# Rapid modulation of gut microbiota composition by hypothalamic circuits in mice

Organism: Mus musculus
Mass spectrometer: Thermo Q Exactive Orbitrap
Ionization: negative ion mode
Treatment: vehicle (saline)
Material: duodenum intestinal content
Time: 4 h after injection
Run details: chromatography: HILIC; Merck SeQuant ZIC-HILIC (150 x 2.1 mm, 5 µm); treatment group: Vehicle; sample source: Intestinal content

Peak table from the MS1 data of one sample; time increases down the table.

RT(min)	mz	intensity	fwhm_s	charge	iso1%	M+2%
14.08	102.958	1.0e5	51	-	-	-
14.08	197.964	5.8e4	48	-	-	-
14.08	142.976	2.9e4	48	-	-	-
14.13	357.251	1.8e5	16	-	-	-
14.13	189.859	1.2e5	42	-	-	-
14.13	385.258	7.6e4	10	-	-	-
14.13	240.911	5.4e4	45	-	-	-
14.13	116.908	5.2e4	32	-	-	-
14.13	139.005	4.4e4	83	-	-	-
14.13	126.906	4.2e4	42	-	-	-
14.13	267.953	4.1e4	42	-	-	-
14.13	141.032	3.9e4	151	-	-	-
14.13	185.057	3.5e4	13	-	-	-
14.13	194.925	3.3e4	87	-	-	-
14.13	467.226	3.0e4	29	-	-	-
14.13	156.006	2.9e4	32	-	-	-
14.19	218.079	3.2e5	13	-	-	-
14.19	361.191	1.2e5	13	-	-	-
14.19	178.052	5.9e4	122	-	-	-
14.19	237.950	4.7e4	29	-	-	-
14.19	110.987	4.4e4	55	-	-	-
14.19	73.971	3.2e4	61	-	-	-
14.24	439.231	1.1e5	16	-	-	-
14.24	229.005	9.4e4	39	-	-	-
14.24	612.374	7.7e4	13	-	-	-
14.24	157.038	4.2e4	55	-	-	-
14.24	121.945	3.9e4	32	-	-	-
14.29	90.981	3.6e5	22	-	-	-
14.29	182.986	3.0e5	86	-	-	-
14.29	86.000	2.6e5	61	-	-	-
14.29	466.242	1.1e5	13	-	-	-
14.29	135.972	6.6e4	51	-	-	-
14.29	450.286	3.6e4	35	-	-	-
14.29	297.113	3.0e4	26	-	-	-
14.35	711.222	8.8e5	13	1	23	8
14.35	728.211	1.4e5	10	-	-	-
14.35	779.210	1.0e5	22	-	-	-
14.35	701.194	9.3e4	16	-	-	-
14.35	665.215	7.5e4	35	-	-	-
14.35	226.997	6.5e4	51	-	-	-
